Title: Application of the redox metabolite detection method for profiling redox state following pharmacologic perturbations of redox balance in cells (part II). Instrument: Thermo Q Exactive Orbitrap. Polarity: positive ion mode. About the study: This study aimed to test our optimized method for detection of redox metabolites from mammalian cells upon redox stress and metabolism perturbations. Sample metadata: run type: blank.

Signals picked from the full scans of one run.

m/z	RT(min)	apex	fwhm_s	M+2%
215.164	18.41	2.6e4	31	-
227.175	18.41	2.3e4	22	-
139.075	18.44	2.7e4	44	-
100.076	18.44	2.6e4	15	-
314.146	18.44	2.3e4	9	-
178.130	18.44	2.2e4	9	-
685.201	18.44	2.2e4	18	-
350.898	18.44	2.0e4	9	-
358.232	18.48	2.8e4	13	-
178.956	18.48	2.6e4	18	-
448.362	18.48	2.4e4	20	-
197.008	18.48	2.4e4	15	-
157.133	18.48	2.0e4	11	-
300.904	18.52	3.6e4	39	-
174.992	18.52	3.5e4	44	-
298.921	18.52	3.4e4	33	-
367.295	18.52	3.3e4	11	-
236.112	18.52	3.0e4	57	-
113.060	18.52	2.7e4	48	-
220.897	18.52	2.4e4	11	-
113.115	18.52	2.4e4	22	-
206.066	18.52	2.4e4	33	-
109.101	18.52	2.4e4	11	-
200.164	18.52	2.3e4	22	-
176.091	18.52	2.2e4	13	-
155.118	18.55	3.9e4	72	-
212.164	18.55	3.5e4	20	-
285.184	18.55	3.5e4	18	-
198.123	18.55	2.8e4	68	-
166.975	18.55	2.5e4	18	-
357.282	18.55	2.5e4	35	-
612.180	18.55	2.4e4	13	-
759.219	18.55	2.1e4	13	-
137.096	18.55	2.0e4	11	-
195.974	18.59	3.7e4	24	-
207.174	18.59	3.5e4	31	-
212.032	18.59	3.4e4	64	-
142.122	18.59	3.1e4	20	-
195.088	18.59	2.8e4	39	-
277.179	18.59	2.7e4	18	-
174.001	18.59	2.6e4	15	-
185.117	18.59	2.5e4	42	-
262.143	18.59	2.3e4	33	-
198.127	18.59	2.1e4	9	-
344.227	18.59	2.1e4	18	-
275.175	18.59	2.0e4	18	-
157.086	18.59	2.0e4	15	-
203.955	18.63	2.3e4	13	-
224.164	18.63	2.2e4	15	-
244.902	18.66	3.5e4	131	-
84.044	18.66	2.9e4	28	-
148.172	18.66	2.7e4	13	-
215.157	18.66	2.7e4	44	-
239.128	18.66	2.6e4	9	-
208.938	18.66	2.4e4	15	-
232.169	18.66	2.2e4	18	-
229.235	18.66	1.9e4	22	-
399.249	18.66	1.9e4	11	-
193.133	18.70	3.0e4	33	-
157.133	18.70	2.5e4	35	-
334.872	18.70	2.3e4	9	-
160.181	18.70	2.3e4	15	-
114.955	18.70	2.2e4	13	-
302.868	18.70	2.1e4	9	-
116.070	18.70	1.8e4	13	-
111.091	18.70	1.5e4	9	-
169.086	18.73	2.3e4	18	-
201.972	18.73	2.1e4	9	-
159.065	18.77	2.7e4	18	-
204.226	18.77	2.6e4	31	-
416.870	18.77	2.6e4	9	-
215.973	18.77	2.6e4	13	-
213.184	18.77	2.4e4	15	-
180.102	18.77	2.1e4	11	-
227.200	18.77	2.1e4	11	-
421.321	18.77	1.6e4	9	-
156.138	18.81	2.6e4	18	-
198.112	18.81	2.5e4	24	-
177.113	18.81	2.4e4	11	-
252.122	18.81	2.1e4	18	-
328.883	18.81	2.1e4	9	-
187.133	18.81	1.9e4	13	-
220.897	18.81	1.8e4	11	-
284.926	18.84	3.3e4	57	-
174.947	18.84	2.5e4	15	-
178.035	18.84	2.5e4	18	-
238.954	18.84	2.4e4	9	-
123.080	18.84	2.1e4	24	-
214.939	18.88	4.1e4	83	-
211.169	18.88	3.6e4	226	-
212.164	18.88	2.4e4	18	-
194.154	18.88	2.3e4	11	-
239.128	18.88	2.2e4	13	-
184.181	18.88	1.8e4	11	-
253.179	18.92	2.9e4	28	-
185.117	18.92	2.8e4	9	-
102.091	18.92	2.6e4	33	-
304.175	18.92	2.6e4	20	-
223.096	18.92	2.4e4	20	-
240.930	18.95	3.3e4	59	-
280.162	18.95	3.3e4	44	-
447.346	18.95	3.0e4	50	-
244.934	18.95	2.9e4	28	-
264.933	18.95	2.9e4	22	-
183.101	18.95	2.7e4	20	-
144.138	18.95	2.6e4	61	-
350.898	18.95	2.4e4	24	-
300.903	18.99	3.5e4	81	-
212.084	18.99	3.4e4	20	-
285.199	19.03	4.0e4	57	-
367.295	19.03	4.0e4	24	-
294.905	19.03	3.5e4	31	-
142.122	19.03	3.4e4	26	-
359.880	19.03	3.2e4	26	-
277.179	19.03	2.5e4	9	-
238.143	19.03	2.4e4	22	-
230.174	19.03	2.2e4	11	-
111.091	19.03	2.2e4	9	-
186.185	19.03	2.1e4	18	-
356.855	19.03	2.0e4	9	-
604.782	19.03	1.9e4	9	-
178.122	19.06	3.2e4	83	-
290.883	19.06	3.2e4	39	-
158.081	19.06	2.8e4	37	-
174.992	19.06	2.8e4	37	-
374.062	19.06	2.7e4	31	-
365.206	19.06	2.7e4	18	-
360.876	19.06	2.7e4	28	-
178.035	19.06	2.5e4	11	-
328.883	19.06	2.2e4	13	-
224.164	19.06	2.0e4	9	-
256.263	19.06	1.9e4	9	-
227.937	19.10	4.0e4	72	-
742.742	19.10	3.2e4	18	-
346.894	19.10	2.8e4	31	-
79.021	19.10	2.6e4	44	-
131.162	19.10	2.4e4	9	-
380.899	19.10	2.1e4	11	-
484.842	19.14	3.9e4	24	-
228.934	19.14	3.5e4	79	-
175.119	19.14	3.3e4	129	-
464.881	19.14	3.3e4	22	-
113.115	19.14	2.9e4	18	-
123.080	19.14	2.7e4	24	-
614.808	19.14	2.7e4	13	-
109.101	19.14	2.6e4	42	-
350.866	19.14	2.4e4	18	-
758.218	19.14	2.2e4	18	-
388.850	19.14	2.0e4	9	-
332.900	19.17	4.1e4	42	-
676.770	19.17	3.9e4	24	-
272.914	19.17	3.9e4	22	-
314.902	19.17	3.8e4	18	-
177.148	19.17	3.7e4	210	-
316.904	19.17	3.6e4	15	-
550.812	19.17	3.5e4	9	-
570.845	19.17	3.5e4	20	-
592.801	19.17	3.3e4	13	-
148.172	19.17	3.1e4	57	-
592.827	19.17	3.0e4	15	-
482.821	19.17	2.7e4	15	-
604.784	19.17	2.7e4	9	-
685.199	19.17	2.5e4	20	-
128.958	19.17	2.4e4	15	-
454.841	19.21	3.9e4	24	-
418.870	19.21	3.7e4	20	-
486.863	19.21	3.7e4	18	-
692.747	19.21	2.8e4	11	-
183.138	19.21	2.3e4	9	-
352.899	19.25	3.7e4	22	-
193.158	19.25	3.4e4	31	-
356.855	19.25	2.4e4	11	-
100.076	19.25	2.3e4	13	-
223.180	19.25	1.7e4	9	-
304.925	19.28	3.9e4	66	-
421.334	19.28	3.9e4	99	-
198.112	19.28	3.8e4	26	-
142.122	19.28	3.6e4	42	-
262.143	19.28	3.0e4	20	-
374.062	19.28	2.9e4	11	-
320.903	19.28	2.6e4	13	-
194.154	19.28	2.6e4	22	-
181.939	19.28	2.4e4	9	-
370.897	19.28	2.4e4	20	-
157.086	19.28	2.1e4	20	-
201.159	19.28	2.0e4	15	-
159.149	19.32	2.5e4	9	-
215.164	19.32	2.4e4	18	-
224.164	19.32	1.8e4	9	-
132.065	19.36	3.8e4	33	-
120.044	19.36	3.5e4	20	-
239.128	19.36	3.5e4	9	-
170.117	19.36	2.7e4	13	-
297.216	19.36	2.5e4	9	-
227.175	19.36	1.9e4	11	-
357.282	19.39	3.2e4	24	-
212.032	19.39	3.1e4	35	-
636.781	19.39	3.1e4	9	-
233.174	19.39	3.1e4	59	-
367.294	19.39	3.0e4	9	-
296.051	19.39	2.8e4	42	-
89.060	19.39	2.7e4	92	-
256.165	19.39	2.4e4	9	-
144.138	19.39	2.3e4	20	-
247.164	19.39	2.3e4	9	-
203.955	19.39	2.1e4	11	-
113.060	19.43	3.2e4	26	-
365.206	19.43	2.7e4	39	-
212.083	19.46	4.1e4	9	-
284.926	19.46	3.4e4	50	-
391.283	19.46	2.8e4	13	-
195.974	19.46	2.5e4	39	-
235.080	19.46	2.4e4	15	-
111.055	19.46	2.3e4	9	-
364.892	19.46	2.2e4	11	-
244.934	19.50	3.3e4	55	-
300.644	19.50	3.2e4	26	-
127.112	19.50	3.0e4	13	-
183.138	19.50	2.6e4	9	-
223.954	19.50	2.6e4	11	-
174.947	19.50	2.4e4	9	-
200.938	19.50	2.2e4	13	-
229.235	19.50	2.0e4	9	-
293.908	19.50	1.9e4	15	-
185.117	19.54	3.8e4	31	-
179.063	19.54	2.8e4	11	-
233.174	19.54	2.7e4	15	-
113.115	19.54	2.7e4	20	-
138.055	19.54	2.5e4	59	-
261.242	19.54	2.4e4	9	-
332.998	19.54	2.3e4	11	-
155.990	19.54	2.2e4	13	-
211.107	19.54	1.7e4	11	-
388.850	19.54	1.5e4	9	-
212.084	19.57	4.2e4	28	-
378.904	19.57	3.1e4	20	-
285.182	19.57	2.9e4	31	-
142.086	19.57	2.8e4	26	-
230.174	19.57	2.7e4	39	-
201.159	19.57	2.3e4	20	-
159.149	19.57	1.9e4	9	-
162.099	19.57	1.9e4	9	-
127.086	19.57	1.7e4	9	-
178.130	19.61	3.0e4	35	-
280.162	19.61	2.6e4	22	-
170.117	19.61	2.5e4	9	-
157.133	19.61	2.5e4	15	-
277.179	19.61	2.4e4	22	-
178.035	19.61	2.4e4	18	-
169.086	19.61	2.3e4	24	-
131.085	19.65	2.6e4	33	-
402.881	19.65	2.1e4	15	-
202.068	19.65	1.8e4	9	-
300.644	19.68	3.5e4	13	-
224.164	19.68	2.8e4	15	-
147.171	19.68	2.8e4	15	-
179.990	19.68	2.6e4	35	-
292.141	19.68	1.9e4	11	-
146.212	19.68	1.7e4	9	-
257.152	19.72	3.4e4	18	-
391.283	19.72	2.7e4	11	-
195.088	19.72	2.6e4	20	-
227.200	19.72	2.2e4	26	-
312.907	19.72	2.1e4	11	-
261.242	19.72	1.9e4	11	-
259.962	19.72	1.8e4	9	-
207.159	19.76	3.4e4	31	-
219.989	19.76	2.9e4	15	-
111.117	19.76	2.7e4	39	-
174.992	19.76	2.6e4	22	-
685.200	19.76	2.6e4	26	-
122.060	19.76	2.4e4	9	-
223.954	19.76	2.3e4	18	-
236.164	19.76	2.3e4	13	-
158.081	19.76	2.3e4	33	-
157.086	19.76	2.0e4	15	-
758.218	19.79	3.4e4	37	-
355.069	19.79	3.3e4	66	-
357.282	19.79	3.1e4	18	-
116.070	19.79	2.4e4	13	-
162.099	19.79	2.3e4	9	-
178.035	19.79	2.3e4	20	-
107.085	19.79	1.9e4	11	-
293.221	19.79	1.7e4	9	-
222.920	19.83	4.2e4	66	-
239.128	19.83	2.8e4	28	-
170.117	19.83	2.7e4	37	-
156.138	19.83	2.5e4	31	-
120.044	19.83	2.5e4	31	-
111.055	19.83	2.5e4	11	-
127.112	19.83	2.4e4	24	-
180.102	19.83	2.3e4	11	-
227.175	19.83	2.2e4	13	-
148.060	19.83	2.0e4	13	-
195.982	19.83	1.9e4	9	-
236.112	19.87	3.5e4	11	-
258.928	19.87	3.1e4	26	-
181.122	19.87	3.1e4	35	-
290.883	19.87	3.1e4	13	-
280.104	19.87	2.9e4	74	-
218.895	19.87	2.7e4	11	-
254.175	19.87	2.5e4	11	-
240.918	19.87	1.8e4	9	-
222.112	19.87	1.8e4	18	-
193.122	19.87	1.7e4	20	-
250.050	19.90	4.2e4	68	-
476.197	19.90	2.6e4	22	-
155.982	19.90	2.0e4	15	-
165.091	19.90	1.9e4	9	-
139.075	19.94	3.0e4	114	-
195.088	19.94	2.2e4	9	-
286.212	19.94	2.0e4	9	-
204.226	19.94	2.0e4	20	-
388.127	19.98	2.9e4	59	-
228.934	19.98	2.8e4	9	-
73.065	19.98	2.4e4	9	-
162.099	19.98	2.3e4	9	-
211.107	19.98	2.3e4	18	-
198.905	19.98	2.3e4	24	-
174.947	20.01	3.6e4	26	-
212.164	20.01	2.7e4	28	-
100.076	20.01	2.4e4	13	-
261.242	20.01	2.4e4	9	-
193.158	20.05	3.7e4	28	-
206.066	20.05	3.0e4	39	-
286.927	20.05	2.8e4	11	-
159.149	20.05	2.0e4	20	-
130.086	20.05	2.0e4	15	-
200.164	20.05	1.9e4	15	-
759.218	20.05	1.6e4	9	-
367.294	20.09	3.5e4	57	-
280.162	20.09	3.2e4	18	-
247.983	20.09	2.1e4	9	-
131.162	20.09	2.1e4	15	-
160.181	20.09	1.9e4	9	-
416.870	20.09	1.9e4	9	-
285.183	20.12	3.7e4	42	-
358.233	20.12	3.0e4	18	-
300.201	20.12	2.7e4	35	-
89.060	20.12	2.3e4	18	-
127.061	20.12	1.9e4	13	-
421.321	20.12	1.8e4	15	-
278.927	20.12	1.8e4	15	-
180.110	20.12	1.7e4	9	-
551.217	20.12	1.6e4	9	-
107.070	20.16	3.1e4	26	-
312.227	20.16	2.4e4	20	-
213.184	20.16	2.3e4	11	-
107.085	20.16	2.2e4	13	-
242.914	20.16	2.2e4	28	-
148.172	20.16	1.9e4	26	-
264.933	20.19	2.6e4	44	-
240.930	20.19	2.5e4	35	-
223.096	20.19	2.1e4	28	-
138.055	20.23	2.9e4	48	-
203.955	20.23	2.7e4	31	-
178.035	20.23	2.7e4	13	-
111.117	20.23	2.6e4	9	-
286.211	20.23	1.9e4	9	-
332.998	20.23	1.9e4	42	-
207.159	20.27	3.8e4	42	-
169.086	20.27	3.2e4	26	-
256.263	20.27	2.5e4	9	-
74.060	20.27	2.5e4	22	-
129.091	20.27	2.3e4	9	-
194.154	20.27	2.2e4	24	-
180.002	20.27	2.2e4	26	-
200.938	20.27	2.1e4	24	-
165.091	20.27	2.1e4	20	-
195.138	20.27	2.0e4	13	-
180.102	20.30	2.5e4	18	-
166.046	20.30	2.3e4	33	-
122.060	20.30	2.1e4	11	-
133.101	20.30	2.0e4	13	-
314.146	20.30	1.8e4	9	-
227.175	20.30	1.8e4	9	-
236.112	20.34	3.3e4	39	-
116.070	20.34	3.0e4	33	-
358.233	20.34	2.6e4	31	-
156.138	20.34	2.5e4	33	-
304.925	20.34	2.4e4	31	-
121.101	20.34	2.3e4	20	-
225.196	20.34	2.3e4	24	-
181.030	20.34	2.1e4	18	-
137.096	20.34	2.0e4	11	-
235.080	20.34	2.0e4	18	-
160.181	20.34	2.0e4	9	-
422.863	20.34	1.9e4	9	-
238.897	20.34	1.8e4	9	-
340.915	20.34	1.8e4	15	-
89.060	20.38	2.8e4	13	-
195.983	20.38	2.3e4	20	-
350.898	20.38	2.0e4	9	-
334.872	20.38	2.0e4	33	-
89.107	20.38	1.9e4	18	-
143.070	20.38	1.7e4	9	-
256.175	20.38	1.5e4	11	-
274.993	20.38	1.5e4	11	-
372.065	20.41	2.8e4	33	-
332.004	20.41	2.5e4	11	-
